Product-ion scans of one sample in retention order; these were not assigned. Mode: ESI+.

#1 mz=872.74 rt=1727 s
mz=319.18 int=14
mz=321.37 int=63
mz=477.38 int=14
mz=573.50 int=12
mz=615.41 int=259
mz=790.13 int=14
mz=872.67 int=1000

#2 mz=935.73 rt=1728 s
mz=532.90 int=14
mz=575.68 int=8
mz=597.23 int=7
mz=599.26 int=7
mz=600.46 int=7
mz=611.49 int=7
mz=631.83 int=11
mz=637.51 int=15
mz=639.84 int=7
mz=653.26 int=12
mz=799.39 int=10
mz=815.51 int=32
mz=832.55 int=11
mz=852.72 int=11
mz=866.60 int=9
mz=875.39 int=117
mz=935.51 int=1000
mz=936.10 int=244

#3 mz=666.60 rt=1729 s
mz=405.41 int=212
mz=488.21 int=315
mz=515.14 int=325
mz=529.85 int=153
mz=533.34 int=148
mz=535.42 int=182
mz=546.28 int=172
mz=598.13 int=461
mz=598.79 int=513
mz=601.97 int=173
mz=606.33 int=1000
mz=607.14 int=753
mz=607.67 int=159
mz=608.38 int=221
mz=619.69 int=291
mz=648.35 int=225
mz=648.98 int=382
mz=666.45 int=375

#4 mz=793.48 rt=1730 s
mz=491.23 int=1000
mz=492.42 int=415
mz=517.22 int=57
mz=542.88 int=81
mz=543.42 int=334
mz=544.43 int=283
mz=674.36 int=48
mz=734.43 int=159
mz=748.30 int=69
mz=776.43 int=98
mz=793.81 int=114

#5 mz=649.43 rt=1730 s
mz=374.98 int=145
mz=393.20 int=294
mz=423.33 int=224
mz=461.38 int=194
mz=475.42 int=340
mz=477.27 int=164
mz=487.65 int=196
mz=489.11 int=127
mz=491.38 int=443
mz=505.29 int=1000
mz=512.92 int=176
mz=519.35 int=114
mz=533.10 int=167
mz=580.90 int=245
mz=589.39 int=648
mz=603.44 int=117
mz=630.57 int=361
mz=631.36 int=274

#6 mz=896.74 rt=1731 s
mz=319.14 int=108
mz=613.39 int=150
mz=639.55 int=261
mz=896.66 int=1000

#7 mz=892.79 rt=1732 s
mz=575.56 int=113
mz=577.22 int=58
mz=619.63 int=67
mz=689.52 int=42
mz=717.47 int=44
mz=761.37 int=43
mz=771.29 int=65
mz=773.52 int=90
mz=775.37 int=106
mz=811.73 int=152
mz=833.49 int=1000
mz=835.43 int=89
mz=847.43 int=64
mz=852.23 int=70
mz=857.47 int=182
mz=875.52 int=152
mz=876.22 int=83
mz=892.76 int=596

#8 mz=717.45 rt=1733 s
mz=469.25 int=390
mz=489.27 int=1000
mz=717.51 int=46

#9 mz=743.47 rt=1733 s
mz=491.27 int=1000
mz=493.23 int=317
mz=613.42 int=40
mz=725.10 int=50
mz=743.57 int=52

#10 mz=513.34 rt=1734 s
mz=258.17 int=372
mz=316.91 int=338
mz=346.24 int=594
mz=359.13 int=340
mz=367.24 int=527
mz=368.02 int=547
mz=377.36 int=493
mz=383.14 int=315
mz=412.39 int=919
mz=431.43 int=830
mz=443.44 int=453
mz=453.44 int=672
mz=467.47 int=604
mz=469.24 int=408
mz=495.30 int=1000
mz=496.20 int=631
mz=513.13 int=466
mz=513.71 int=956

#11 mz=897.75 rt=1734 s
mz=319.19 int=272
mz=320.28 int=46
mz=321.35 int=172
mz=577.48 int=47
mz=599.45 int=63
mz=613.48 int=397
mz=615.46 int=489
mz=641.42 int=1000
mz=642.23 int=47
mz=762.54 int=40

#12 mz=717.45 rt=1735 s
mz=469.37 int=449
mz=470.27 int=178
mz=489.17 int=1000
mz=490.25 int=683

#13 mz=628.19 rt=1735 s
mz=223.04 int=522
mz=247.15 int=815
mz=306.19 int=206
mz=340.97 int=250
mz=353.15 int=335
mz=355.01 int=931
mz=371.01 int=1000
mz=374.84 int=357
mz=445.13 int=469
mz=460.37 int=480
mz=491.93 int=220
mz=567.33 int=214
mz=568.36 int=306
mz=569.78 int=284
mz=592.62 int=287
mz=609.74 int=499
mz=611.08 int=206
mz=628.06 int=428

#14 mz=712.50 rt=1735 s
mz=231.31 int=196
mz=285.26 int=996
mz=305.16 int=1000
mz=340.40 int=236
mz=387.97 int=269
mz=418.02 int=229
mz=456.19 int=364
mz=533.42 int=316
mz=536.79 int=721
mz=550.30 int=439
mz=575.92 int=994
mz=630.49 int=945
mz=643.75 int=233
mz=652.26 int=221
mz=668.81 int=341
mz=677.59 int=410
mz=693.96 int=259
mz=694.80 int=897

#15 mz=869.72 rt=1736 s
mz=319.29 int=486
mz=320.04 int=116
mz=320.63 int=87
mz=321.38 int=81
mz=551.54 int=62
mz=552.46 int=61
mz=587.55 int=64
mz=613.59 int=660
mz=614.58 int=1000
mz=615.53 int=191
mz=665.11 int=42
mz=666.63 int=55
mz=802.60 int=92
mz=834.83 int=48
mz=853.66 int=75

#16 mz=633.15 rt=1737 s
mz=319.20 int=1000
mz=369.34 int=300
mz=376.15 int=588
mz=377.33 int=296
mz=415.86 int=331
mz=420.54 int=311
mz=446.61 int=454
mz=454.24 int=408
mz=470.41 int=266
mz=475.29 int=594
mz=496.59 int=320
mz=536.38 int=268
mz=565.09 int=705
mz=573.56 int=393
mz=597.35 int=362
mz=614.67 int=397
mz=615.43 int=965
mz=633.32 int=447

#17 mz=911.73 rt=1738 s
mz=319.09 int=13
mz=583.93 int=6
mz=595.49 int=6
mz=613.50 int=41
mz=614.53 int=105
mz=615.47 int=23
mz=627.57 int=14
mz=628.61 int=15
mz=639.65 int=6
mz=653.67 int=10
mz=654.51 int=63
mz=655.50 int=35
mz=791.29 int=6
mz=851.63 int=18
mz=864.82 int=7
mz=881.14 int=6
mz=893.41 int=8
mz=911.62 int=1000

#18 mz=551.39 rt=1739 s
mz=210.99 int=491
mz=267.05 int=178
mz=341.36 int=108
mz=345.21 int=206
mz=382.90 int=157
mz=414.58 int=88
mz=434.73 int=79
mz=435.74 int=91
mz=470.24 int=113
mz=491.37 int=263
mz=492.94 int=82
mz=509.08 int=140
mz=514.73 int=94
mz=522.35 int=89
mz=523.39 int=94
mz=533.38 int=443
mz=534.25 int=114
mz=551.51 int=1000

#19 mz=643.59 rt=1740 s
mz=265.12 int=57
mz=319.30 int=77
mz=335.31 int=551
mz=336.49 int=164
mz=361.55 int=62
mz=369.02 int=47
mz=375.15 int=51
mz=387.38 int=80
mz=506.57 int=140
mz=571.15 int=50
mz=574.83 int=90
mz=596.85 int=86
mz=599.63 int=78
mz=608.45 int=63
mz=615.39 int=47
mz=625.41 int=376
mz=626.38 int=90
mz=643.75 int=1000

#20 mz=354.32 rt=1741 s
mz=295.24 int=69
mz=313.19 int=1000
mz=314.18 int=766
mz=331.09 int=291
mz=332.05 int=309
mz=354.19 int=85

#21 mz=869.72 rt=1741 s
mz=319.29 int=334
mz=613.50 int=1000
mz=614.49 int=64
mz=810.49 int=45
mz=832.26 int=41

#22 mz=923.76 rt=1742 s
mz=319.28 int=273
mz=321.20 int=40
mz=627.59 int=120
mz=639.45 int=516
mz=640.26 int=85
mz=641.50 int=1000
mz=667.46 int=150
mz=855.63 int=43
mz=864.56 int=76
mz=923.83 int=58

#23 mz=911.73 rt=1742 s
mz=319.16 int=43
mz=613.45 int=576
mz=614.35 int=76
mz=615.47 int=538
mz=616.37 int=83
mz=629.55 int=128
mz=655.03 int=148
mz=655.56 int=1000
mz=656.35 int=41
mz=677.90 int=44
mz=776.44 int=56
mz=777.04 int=44
mz=856.33 int=44

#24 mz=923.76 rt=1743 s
mz=319.29 int=24
mz=627.43 int=14
mz=639.44 int=49
mz=640.45 int=143
mz=641.47 int=11
mz=666.97 int=8
mz=786.33 int=11
mz=786.98 int=7
mz=854.86 int=6
mz=863.34 int=34
mz=923.68 int=1000

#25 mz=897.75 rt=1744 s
mz=293.34 int=71
mz=319.23 int=239
mz=320.17 int=89
mz=321.29 int=94
mz=600.38 int=62
mz=602.51 int=46
mz=613.56 int=319
mz=614.42 int=346
mz=615.52 int=227
mz=616.39 int=391
mz=641.46 int=473
mz=642.49 int=1000
mz=762.90 int=40
mz=776.59 int=48
mz=853.75 int=53
mz=881.56 int=83

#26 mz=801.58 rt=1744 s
mz=319.20 int=32
mz=495.60 int=25
mz=503.42 int=30
mz=505.24 int=144
mz=533.22 int=29
mz=545.35 int=243
mz=613.53 int=291
mz=615.39 int=26
mz=624.32 int=38
mz=642.54 int=30
mz=671.51 int=45
mz=681.51 int=26
mz=719.47 int=32
mz=743.38 int=120
mz=782.59 int=29
mz=783.49 int=44
mz=784.12 int=44
mz=801.65 int=1000

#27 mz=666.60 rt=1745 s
mz=396.37 int=165
mz=409.24 int=178
mz=413.28 int=198
mz=498.80 int=143
mz=503.32 int=121
mz=530.27 int=355
mz=530.98 int=339
mz=531.61 int=236
mz=547.44 int=467
mz=549.51 int=216
mz=582.70 int=120
mz=599.04 int=118
mz=607.33 int=1000
mz=608.17 int=294
mz=611.42 int=215
mz=623.29 int=241
mz=626.43 int=470
mz=649.50 int=345

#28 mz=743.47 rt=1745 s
mz=489.25 int=1000
mz=490.23 int=545
mz=495.37 int=335
mz=496.28 int=186
mz=689.86 int=42
mz=726.57 int=89

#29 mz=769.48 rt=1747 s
mz=431.27 int=57
mz=491.22 int=1000
mz=493.32 int=99
mz=519.29 int=437
mz=750.64 int=76
mz=769.55 int=115

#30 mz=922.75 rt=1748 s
mz=319.24 int=119
mz=639.47 int=496
mz=922.66 int=1000

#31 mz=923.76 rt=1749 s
mz=319.20 int=191
mz=321.27 int=51
mz=626.07 int=61
mz=639.40 int=293
mz=640.48 int=471
mz=641.44 int=344
mz=642.48 int=1000
mz=643.42 int=40
mz=788.79 int=183
mz=865.56 int=41
mz=907.00 int=90

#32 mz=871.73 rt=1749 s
mz=320.17 int=42
mz=321.17 int=195
mz=614.44 int=68
mz=615.44 int=1000
mz=616.33 int=50
mz=804.25 int=48
mz=872.00 int=65

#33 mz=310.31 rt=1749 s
mz=135.08 int=196
mz=141.99 int=320
mz=143.01 int=412
mz=149.05 int=284
mz=155.96 int=219
mz=157.14 int=296
mz=162.96 int=242
mz=170.04 int=216
mz=171.15 int=246
mz=185.11 int=193
mz=227.23 int=259
mz=229.26 int=214
mz=241.20 int=227
mz=242.80 int=888
mz=248.26 int=249
mz=255.25 int=427
mz=276.22 int=965
mz=294.17 int=1000

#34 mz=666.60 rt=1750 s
mz=216.93 int=235
mz=368.29 int=430
mz=376.99 int=283
mz=409.27 int=429
mz=442.38 int=327
mz=499.29 int=282
mz=505.23 int=339
mz=507.37 int=314
mz=530.67 int=559
mz=550.73 int=545
mz=568.43 int=364
mz=598.55 int=423
mz=606.27 int=913
mz=607.47 int=1000
mz=619.94 int=270
mz=622.97 int=354
mz=648.47 int=792
mz=666.50 int=267

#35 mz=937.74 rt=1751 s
mz=598.60 int=47
mz=613.22 int=45
mz=639.57 int=301
mz=640.40 int=70
mz=641.51 int=1000
mz=653.58 int=314
mz=655.36 int=488
mz=657.47 int=65
mz=749.45 int=46
mz=869.12 int=65
mz=877.69 int=67
mz=878.69 int=67
mz=937.44 int=151

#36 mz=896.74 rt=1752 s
mz=319.20 int=112
mz=613.43 int=137
mz=639.51 int=320
mz=896.71 int=1000

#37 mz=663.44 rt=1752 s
mz=351.27 int=133
mz=393.18 int=218
mz=407.27 int=1000
mz=435.30 int=135
mz=475.26 int=624
mz=489.48 int=274
mz=491.31 int=206
mz=505.40 int=879
mz=526.40 int=147
mz=526.98 int=142
mz=543.54 int=149
mz=551.21 int=225
mz=595.03 int=293
mz=602.97 int=250
mz=603.58 int=554
mz=607.29 int=460
mz=617.44 int=142
mz=645.04 int=297

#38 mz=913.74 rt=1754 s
mz=335.19 int=21
mz=337.23 int=11
mz=514.20 int=51
mz=515.54 int=21
mz=603.35 int=25
mz=613.47 int=52
mz=614.55 int=55
mz=615.51 int=94
mz=616.41 int=42
mz=631.70 int=22
mz=655.54 int=28
mz=656.59 int=116
mz=657.45 int=37
mz=659.62 int=16
mz=833.92 int=16
mz=853.64 int=19
mz=913.55 int=1000
mz=914.10 int=292

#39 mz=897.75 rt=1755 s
mz=319.23 int=320
mz=320.37 int=51
mz=321.22 int=176
mz=599.64 int=49
mz=613.50 int=380
mz=615.51 int=375
mz=640.49 int=56
mz=641.47 int=1000
mz=642.51 int=57

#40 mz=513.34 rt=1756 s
mz=201.30 int=142
mz=273.21 int=132
mz=346.39 int=175
mz=367.10 int=124
mz=380.64 int=125
mz=395.31 int=141
mz=411.16 int=137
mz=414.53 int=173
mz=430.46 int=144
mz=436.61 int=216
mz=445.39 int=184
mz=453.24 int=223
mz=453.78 int=147
mz=466.67 int=241
mz=476.77 int=215
mz=485.41 int=171
mz=496.23 int=804
mz=513.38 int=1000

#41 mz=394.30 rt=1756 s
mz=194.10 int=20
mz=243.08 int=53
mz=254.28 int=40
mz=261.14 int=30
mz=281.18 int=258
mz=282.13 int=391
mz=282.79 int=21
mz=292.46 int=42
mz=312.25 int=37
mz=321.57 int=18
mz=325.09 int=20
mz=326.27 int=21
mz=331.14 int=19
mz=350.00 int=41
mz=353.03 int=51
mz=376.08 int=62
mz=377.65 int=52
mz=394.32 int=1000

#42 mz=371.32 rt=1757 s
mz=110.97 int=138
mz=128.89 int=598
mz=146.87 int=629
mz=240.86 int=401
mz=254.83 int=43
mz=258.99 int=1000
mz=259.55 int=50
mz=329.20 int=51
mz=371.13 int=48

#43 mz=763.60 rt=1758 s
mz=393.30 int=1000
mz=559.41 int=44
mz=583.26 int=43
mz=599.82 int=45
mz=626.49 int=50
mz=643.35 int=108
mz=694.72 int=61
mz=703.37 int=562
mz=745.39 int=80

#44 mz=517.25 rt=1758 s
mz=174.79 int=143
mz=214.39 int=171
mz=252.51 int=150
mz=256.90 int=122
mz=277.07 int=119
mz=292.99 int=256
mz=315.28 int=121
mz=381.12 int=258
mz=399.00 int=346
mz=405.05 int=327
mz=416.09 int=148
mz=417.31 int=149
mz=420.30 int=117
mz=448.61 int=287
mz=481.33 int=124
mz=498.49 int=177
mz=499.27 int=1000
mz=517.31 int=380

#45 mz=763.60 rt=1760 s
mz=393.30 int=1000
mz=394.28 int=988
mz=704.46 int=134

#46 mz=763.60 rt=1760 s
mz=333.26 int=42
mz=393.23 int=492
mz=394.25 int=1000
mz=395.33 int=506
mz=585.46 int=45
mz=604.43 int=74
mz=641.93 int=50
mz=645.39 int=171
mz=663.38 int=50
mz=680.31 int=142
mz=697.05 int=99
mz=705.54 int=607
mz=710.00 int=112
mz=733.34 int=48

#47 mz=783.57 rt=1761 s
mz=393.27 int=1000
mz=413.16 int=233
mz=723.38 int=43
mz=783.68 int=44

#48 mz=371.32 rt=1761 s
mz=110.91 int=122
mz=128.96 int=582
mz=129.99 int=90
mz=146.92 int=697
mz=147.90 int=107
mz=240.86 int=417
mz=242.05 int=118
mz=258.94 int=1000
mz=260.03 int=325
mz=354.28 int=46

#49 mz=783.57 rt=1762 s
mz=393.34 int=1000
mz=394.25 int=955
mz=413.16 int=203
mz=414.25 int=116
mz=724.40 int=40
mz=738.43 int=40
mz=748.90 int=56
mz=783.23 int=139
mz=783.93 int=952

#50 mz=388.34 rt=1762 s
mz=168.06 int=52
mz=198.98 int=59
mz=200.86 int=58
mz=259.19 int=68
mz=260.41 int=36
mz=270.18 int=49
mz=281.96 int=33
mz=296.51 int=202
mz=301.28 int=39
mz=305.16 int=94
mz=317.93 int=43
mz=328.93 int=82
mz=336.34 int=148
mz=345.23 int=178
mz=346.23 int=382
mz=370.44 int=175
mz=371.17 int=238
mz=388.34 int=1000

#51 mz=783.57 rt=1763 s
mz=393.37 int=1000
mz=394.18 int=764
mz=394.81 int=89
mz=395.47 int=670
mz=413.40 int=165
mz=414.30 int=140
mz=415.19 int=471
mz=419.60 int=105
mz=489.53 int=203
mz=529.39 int=402
mz=640.68 int=80
mz=649.19 int=156
mz=675.16 int=113
mz=717.16 int=195
mz=725.44 int=196
mz=738.41 int=84
mz=755.57 int=99
mz=767.51 int=171

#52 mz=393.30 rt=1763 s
mz=281.18 int=373
mz=282.12 int=1000
mz=283.09 int=736
mz=323.24 int=42
mz=327.37 int=42
mz=354.16 int=41
mz=377.21 int=47
mz=378.33 int=87

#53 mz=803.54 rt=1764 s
mz=393.35 int=178
mz=413.25 int=1000
mz=546.43 int=53
mz=666.57 int=43
mz=743.47 int=53
mz=785.64 int=51
mz=803.58 int=608

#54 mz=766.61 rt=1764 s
mz=264.24 int=115
mz=393.40 int=240
mz=394.30 int=535
mz=395.34 int=1000
mz=396.38 int=627
mz=420.80 int=178
mz=630.68 int=264
mz=650.32 int=229
mz=650.96 int=120
mz=660.99 int=273
mz=666.23 int=176
mz=698.44 int=146
mz=706.20 int=286
mz=707.06 int=128
mz=712.48 int=160
mz=748.57 int=211
mz=749.60 int=111
mz=766.62 int=152

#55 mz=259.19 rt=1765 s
mz=110.88 int=42
mz=128.94 int=545
mz=146.89 int=1000
mz=240.80 int=411

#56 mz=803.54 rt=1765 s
mz=393.40 int=34
mz=413.22 int=510
mz=414.23 int=364
mz=454.44 int=31
mz=615.32 int=25
mz=736.24 int=21
mz=744.49 int=39
mz=758.47 int=21
mz=786.64 int=31
mz=803.76 int=1000

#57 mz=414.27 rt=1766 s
mz=170.94 int=80
mz=188.89 int=139
mz=301.14 int=1000
mz=302.13 int=333
mz=414.24 int=173

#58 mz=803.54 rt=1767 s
mz=302.26 int=154
mz=413.46 int=1000
mz=414.27 int=438
mz=415.30 int=534
mz=434.72 int=180
mz=513.40 int=181
mz=567.47 int=154
mz=570.90 int=219
mz=573.58 int=238
mz=630.39 int=217
mz=674.29 int=155
mz=685.69 int=202
mz=734.87 int=198
mz=745.09 int=339
mz=745.59 int=746
mz=786.85 int=219
mz=787.55 int=484
mz=803.32 int=183

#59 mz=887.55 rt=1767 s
mz=393.10 int=173
mz=517.65 int=214
mz=530.55 int=145
mz=556.84 int=92
mz=585.97 int=240
mz=591.28 int=121
mz=631.18 int=129
mz=631.70 int=466
mz=655.54 int=124
mz=684.33 int=194
mz=725.68 int=134
mz=726.77 int=136
mz=745.56 int=104
mz=752.89 int=130
mz=819.90 int=116
mz=827.59 int=398
mz=869.42 int=372
mz=887.34 int=1000

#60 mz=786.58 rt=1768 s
mz=335.38 int=122
mz=394.40 int=238
mz=395.36 int=512
mz=396.20 int=305
mz=414.29 int=141
mz=415.37 int=322
mz=418.78 int=150
mz=446.76 int=209
mz=533.18 int=97
mz=582.68 int=141
mz=613.38 int=216
mz=634.64 int=98
mz=650.74 int=883
mz=718.93 int=495
mz=726.45 int=107
mz=727.31 int=133
mz=740.16 int=98
mz=786.87 int=1000

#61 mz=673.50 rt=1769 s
mz=319.33 int=1000
mz=375.27 int=844
mz=376.32 int=51
mz=377.07 int=194
mz=393.35 int=72
mz=394.37 int=198
mz=449.32 int=54
mz=524.68 int=171
mz=585.41 int=97
mz=589.05 int=49
mz=605.01 int=46
mz=613.31 int=49
mz=617.35 int=66
mz=627.38 int=87
mz=629.21 int=61
mz=655.10 int=63
mz=656.18 int=93
mz=673.60 int=363

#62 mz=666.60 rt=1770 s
mz=295.32 int=217
mz=309.08 int=196
mz=361.14 int=203
mz=394.65 int=219
mz=462.26 int=302
mz=515.49 int=225
mz=530.89 int=337
mz=546.18 int=226
mz=553.29 int=314
mz=562.46 int=218
mz=581.22 int=208
mz=598.85 int=544
mz=606.37 int=483
mz=607.30 int=1000
mz=629.74 int=188
mz=631.09 int=203
mz=648.13 int=379
mz=666.51 int=229

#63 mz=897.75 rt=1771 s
mz=319.49 int=85
mz=320.25 int=109
mz=321.21 int=203
mz=322.18 int=44
mz=557.35 int=46
mz=613.36 int=139
mz=614.45 int=440
mz=615.45 int=319
mz=616.48 int=293
mz=640.61 int=44
mz=641.49 int=310
mz=642.50 int=1000
mz=643.46 int=224
mz=694.92 int=43
mz=863.10 int=53
mz=881.67 int=62

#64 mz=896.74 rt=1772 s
mz=319.36 int=83
mz=613.62 int=149
mz=639.43 int=301
mz=896.68 int=1000

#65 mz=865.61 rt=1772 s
mz=273.04 int=31
mz=393.14 int=130
mz=495.38 int=364
mz=591.66 int=68
mz=609.27 int=42
mz=635.48 int=31
mz=723.66 int=20
mz=724.98 int=26
mz=728.69 int=32
mz=744.52 int=22
mz=745.52 int=32
mz=747.48 int=25
mz=759.64 int=22
mz=805.60 int=280
mz=834.54 int=47
mz=846.14 int=46
mz=847.45 int=84
mz=865.54 int=1000

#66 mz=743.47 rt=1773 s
mz=469.20 int=1000
mz=487.36 int=46
mz=515.30 int=193
mz=613.50 int=50

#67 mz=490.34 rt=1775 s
mz=472.37 int=56
mz=473.16 int=1000
mz=490.48 int=115

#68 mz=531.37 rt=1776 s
mz=265.44 int=154
mz=297.32 int=109
mz=364.08 int=115
mz=378.80 int=273
mz=383.14 int=132
mz=389.27 int=216
mz=394.65 int=428
mz=403.39 int=332
mz=405.97 int=141
mz=411.35 int=145
mz=462.70 int=510
mz=463.27 int=169
mz=471.27 int=135
mz=473.43 int=262
mz=475.20 int=525
mz=479.28 int=136
mz=513.36 int=1000
mz=531.49 int=297

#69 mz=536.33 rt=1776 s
mz=285.21 int=175
mz=291.51 int=199
mz=407.40 int=410
mz=408.71 int=154
mz=430.15 int=196
mz=452.39 int=213
mz=465.24 int=160
mz=467.29 int=257
mz=478.90 int=170
mz=489.38 int=276
mz=492.19 int=239
mz=500.21 int=164
mz=502.82 int=147
mz=517.31 int=232
mz=518.25 int=765
mz=519.13 int=1000
mz=536.10 int=383
mz=536.71 int=798

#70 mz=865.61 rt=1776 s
mz=393.27 int=103
mz=394.29 int=299
mz=467.34 int=102
mz=495.36 int=521
mz=496.26 int=1000
mz=497.43 int=535
mz=551.39 int=214
mz=568.48 int=130
mz=575.67 int=218
mz=593.37 int=267
mz=669.29 int=182
mz=708.95 int=134
mz=798.74 int=116
mz=806.74 int=120
mz=807.35 int=140
mz=829.99 int=162
mz=831.45 int=114
mz=865.99 int=319

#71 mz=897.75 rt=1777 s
mz=319.23 int=217
mz=320.25 int=78
mz=321.38 int=298
mz=601.58 int=59
mz=613.50 int=436
mz=614.55 int=112
mz=615.53 int=542
mz=640.60 int=98
mz=641.52 int=1000
mz=642.51 int=127
mz=862.23 int=40
mz=897.98 int=51

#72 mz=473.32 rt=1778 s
mz=361.18 int=173
mz=362.16 int=76
mz=417.27 int=1000
mz=418.16 int=326

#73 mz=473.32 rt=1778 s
mz=361.10 int=58
mz=362.19 int=173
mz=363.27 int=49
mz=414.29 int=43
mz=417.14 int=175
mz=418.17 int=1000
mz=419.10 int=234
mz=432.34 int=57
mz=457.30 int=94

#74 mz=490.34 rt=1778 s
mz=239.18 int=118
mz=264.31 int=154
mz=324.51 int=317
mz=329.23 int=117
mz=355.05 int=304
mz=374.84 int=210
mz=403.38 int=131
mz=409.35 int=501
mz=422.97 int=125
mz=431.30 int=234
mz=432.28 int=197
mz=444.79 int=130
mz=449.72 int=220
mz=450.61 int=160
mz=473.43 int=536
mz=474.31 int=1000
mz=482.10 int=151
mz=490.30 int=317

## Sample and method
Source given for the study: sea water
Acquired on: TSQ Vantage (Thermo Scientific)
Sample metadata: setting: coastal bay, surface water; method: reverse phase LC, TSQ Vantage SRM, ESI; material: surface seawater
Title: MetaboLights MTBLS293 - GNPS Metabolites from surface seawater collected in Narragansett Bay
